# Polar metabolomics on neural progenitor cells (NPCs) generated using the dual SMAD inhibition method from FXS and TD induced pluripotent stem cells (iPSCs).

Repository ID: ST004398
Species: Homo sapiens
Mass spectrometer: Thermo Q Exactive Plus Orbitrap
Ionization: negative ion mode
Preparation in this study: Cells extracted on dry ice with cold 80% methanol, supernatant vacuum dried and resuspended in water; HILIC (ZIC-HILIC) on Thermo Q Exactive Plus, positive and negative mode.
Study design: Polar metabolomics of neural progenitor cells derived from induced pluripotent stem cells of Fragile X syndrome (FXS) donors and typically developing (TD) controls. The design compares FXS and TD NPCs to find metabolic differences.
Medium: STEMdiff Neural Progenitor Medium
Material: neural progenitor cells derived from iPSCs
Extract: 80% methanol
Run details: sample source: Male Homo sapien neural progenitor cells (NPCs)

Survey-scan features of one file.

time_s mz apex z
894 107.060 1.5e5 -
894 163.069 1.5e5 -
894 192.052 1.5e5 -
894 119.043 1.5e5 -
894 163.025 1.5e5 -
894 197.057 1.5e5 -
894 145.040 1.4e5 -
894 186.066 1.4e5 -
894 171.030 1.4e5 -
894 131.060 1.4e5 -
895 108.032 1.6e5 -
895 192.088 1.4e5 -
908 117.019 4.6e5 -
908 187.073 1.7e5 -
908 121.059 1.5e5 -
908 158.054 1.4e5 -
913 208.934 3.4e5 -
913 210.931 1.6e5 -
919 117.019 7.3e5 -
919 232.084 4.9e5 -
919 132.019 4.8e5 -
919 97.003 4.0e5 -
919 143.035 3.8e5 -
919 169.051 3.6e5 -
919 219.088 3.5e5 -
919 118.003 3.5e5 -
919 244.084 3.4e5 -
919 185.046 3.3e5 -
919 240.089 3.2e5 -
919 212.057 3.1e5 -
919 220.083 2.9e5 -
919 170.046 2.8e5 -
919 164.056 2.7e5 -
919 144.019 2.6e5 -
919 215.057 2.5e5 -
919 186.066 2.4e5 -
919 174.041 2.4e5 -
919 206.068 2.4e5 -
919 182.046 2.3e5 -
919 231.088 2.2e5 -
919 215.068 2.2e5 -
919 282.111 2.1e5 -
919 207.052 2.1e5 -
919 132.038 2.1e5 -
919 201.041 2.0e5 -
919 187.073 1.9e5 -
919 216.052 1.9e5 -
919 195.051 1.8e5 -
919 285.111 1.8e5 -
919 107.060 1.7e5 -
919 186.041 1.7e5 -
919 206.056 1.7e5 -
919 192.041 1.7e5 -
919 176.065 1.6e5 -
919 121.003 1.6e5 -
919 262.095 1.6e5 -
919 160.070 1.6e5 -
919 197.082 1.5e5 -
919 119.043 1.5e5 -
919 137.071 1.5e5 -
919 190.081 1.4e5 -
919 131.043 1.4e5 -
919 171.030 1.4e5 -
919 265.085 1.4e5 -
920 94.003 7.7e5 -
920 146.046 2.2e5 -
920 165.029 1.6e5 -
921 158.054 1.5e5 -
924 213.185 1.4e5 -
927 117.019 5.9e5 -
927 188.046 1.9e5 -
927 106.043 1.5e5 -
929 94.992 9.5e5 -
937 94.003 1.2e6 -
937 117.019 6.0e5 -
937 72.992 3.2e5 -
937 109.003 3.0e5 -
937 118.003 2.9e5 -
937 220.083 2.8e5 -
937 166.025 1.7e5 -
937 188.046 1.7e5 -
937 152.082 1.5e5 -
937 87.019 1.5e5 -
937 83.032 1.4e5 -
937 106.043 1.4e5 -
937 85.039 1.4e5 -
942 328.925 3.1e5 -
942 406.903 2.8e5 -
942 103.039 1.5e5 -
946 117.019 5.5e5 -
946 151.025 1.5e5 -
946 145.040 1.5e5 -
946 107.060 1.4e5 -
947 76.987 3.1e5 -
949 117.019 5.0e5 -
949 250.948 2.7e5 -
950 174.030 1.7e5 -
950 71.012 1.5e5 -
950 151.069 1.5e5 -
955 314.886 1.7e5 -
959 117.020 5.5e5 -
959 146.046 2.0e5 -
959 216.052 1.6e5 -
959 119.043 1.5e5 -
960 112.003 1.9e5 -
960 85.039 1.5e5 -
962 76.969 8.6e5 -
965 94.992 1.2e6 -
965 103.039 1.5e5 -
969 117.020 4.5e5 -
973 220.083 2.7e5 -
973 96.019 2.0e5 -
973 188.046 1.9e5 -
973 137.071 1.8e5 -
973 108.032 1.8e5 -
973 163.025 1.6e5 -
973 83.032 1.6e5 -
973 166.025 1.4e5 -
975 92.013 1.6e5 -
978 117.019 8.0e5 -
